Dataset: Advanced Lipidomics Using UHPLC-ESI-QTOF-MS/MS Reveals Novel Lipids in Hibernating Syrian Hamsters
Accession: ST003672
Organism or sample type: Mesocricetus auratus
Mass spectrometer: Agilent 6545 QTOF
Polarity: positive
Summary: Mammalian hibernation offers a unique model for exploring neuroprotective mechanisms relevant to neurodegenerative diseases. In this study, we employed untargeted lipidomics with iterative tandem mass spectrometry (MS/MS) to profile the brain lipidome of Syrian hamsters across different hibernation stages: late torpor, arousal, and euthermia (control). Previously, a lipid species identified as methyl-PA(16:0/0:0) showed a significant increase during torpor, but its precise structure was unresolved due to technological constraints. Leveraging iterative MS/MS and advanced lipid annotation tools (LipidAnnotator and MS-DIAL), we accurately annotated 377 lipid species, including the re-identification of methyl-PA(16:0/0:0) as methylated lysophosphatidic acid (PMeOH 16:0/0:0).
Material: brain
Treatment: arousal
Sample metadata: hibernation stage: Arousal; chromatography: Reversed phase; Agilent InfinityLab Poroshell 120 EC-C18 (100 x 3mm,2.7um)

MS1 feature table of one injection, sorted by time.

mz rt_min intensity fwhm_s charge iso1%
722.554 7.43 2.6e3 8 1 51
940.653 7.43 9.4e2 8 1 74
586.483 7.43 7.3e2 21 - -
987.471 7.43 6.2e2 7 - -
1613.133 7.43 5.9e2 4 - -
984.491 7.45 3.6e3 15 1 49
936.549 7.45 1.1e3 10 - -
974.509 7.45 9.7e2 11 - -
865.524 7.45 9.6e2 9 1 72
870.539 7.45 9.2e2 11 1 53
400.341 7.45 7.5e2 11 - -
157.139 7.45 6.5e2 28 - -
784.509 7.46 3.5e3 16 - -
844.523 7.46 1.6e3 10 1 58
913.528 7.46 1.2e3 9 1 47
1016.498 7.46 1.1e3 10 1 81
819.511 7.46 9.7e2 9 - -
868.543 7.46 7.5e2 8 - -
325.228 7.46 7.3e2 403 - -
361.223 7.46 5.9e2 52 - -
965.484 7.46 5.6e2 16 - -
273.185 7.46 5.5e2 27 - -
585.482 7.48 1.6e3 22 - -
797.529 7.48 1.5e3 11 1 62
401.348 7.48 9.4e2 52 - -
1000.476 7.48 7.9e2 14 1 64
886.513 7.48 7.7e2 13 1 67
1596.895 7.48 5.6e2 5 - -
829.477 7.48 5.3e2 13 - -
772.527 7.50 2.4e3 9 1 53
861.536 7.50 1.0e3 19 - -
775.548 7.50 7.7e2 11 - -
468.488 7.50 6.6e2 26 - -
975.513 7.50 6.2e2 8 - -
785.513 7.51 1.7e3 23 - -
746.512 7.51 1.2e3 7 - -
445.380 7.51 8.6e2 31 - -
668.573 7.51 5.7e2 6 - -
1194.816 7.53 2.8e3 8 1 90
816.574 7.53 2.2e3 8 1 50
400.345 7.53 7.2e2 116 - -
129.110 7.53 6.4e2 9 - -
364.342 7.53 5.9e2 6 - -
857.601 7.55 3.3e3 9 - -
821.530 7.55 2.6e3 7 1 57
799.548 7.55 2.1e3 8 1 60
843.511 7.55 1.2e3 8 - -
850.605 7.55 1.1e3 9 1 71
828.475 7.55 1.1e3 15 - -
839.513 7.55 1.0e3 18 - -
787.644 7.55 6.4e2 16 - -
542.514 7.56 7.5e2 11 - -
202.217 7.56 7.2e2 33 - -
600.324 7.56 6.0e2 10 - -
942.482 7.58 1.5e3 10 1 53
881.601 7.58 7.7e2 10 - -
900.494 7.58 6.4e2 20 - -
740.523 7.58 6.2e2 6 - -
126.128 7.58 6.1e2 10 - -
149.100 7.58 5.3e2 9 - -
812.496 7.60 6.1e2 5 - -
573.461 7.61 9.2e2 130 - -
884.519 7.63 1.5e3 8 1 61
413.266 7.63 5.6e2 24 - -
558.432 7.63 5.6e2 10 - -
779.570 7.65 8.4e2 9 - -
171.156 7.65 8.0e2 116 - -
485.440 7.65 5.9e2 107 - -
898.607 7.66 2.5e3 7 1 63
996.432 7.66 1.8e3 9 1 52
1528.035 7.66 1.3e3 5 1 98
848.479 7.66 1.1e3 9 1 48
893.464 7.66 9.2e2 9 1 63
906.477 7.66 8.2e2 7 - -
936.568 7.66 6.8e2 8 - -
988.496 7.66 6.3e2 25 1 61
445.307 7.66 5.9e2 10 - -
319.283 7.66 5.8e2 98 - -
866.446 7.66 5.5e2 4 - -
868.617 7.68 2.2e3 7 1 42
854.489 7.68 2.0e3 23 - -
850.475 7.68 1.7e3 8 1 48
461.286 7.68 1.4e3 122 - -
424.339 7.68 1.3e3 5 - -
894.631 7.68 1.0e3 8 1 52
916.483 7.68 9.9e2 8 1 61
802.478 7.68 9.9e2 8 - -
372.321 7.68 7.0e2 129 - -
449.395 7.68 6.2e2 25 - -
383.270 7.68 5.9e2 39 - -
411.319 7.68 5.8e2 21 - -
1078.436 7.68 5.7e2 7 - -
1552.050 7.68 5.6e2 4 1 78
455.348 7.68 5.5e2 9 - -
457.288 7.68 5.3e2 16 - -
936.492 7.70 9.4e2 26 - -
846.597 7.70 7.9e2 18 1 65
741.598 7.70 6.5e2 25 - -
334.223 7.70 5.2e2 38 - -
832.507 7.71 3.6e3 21 1 53
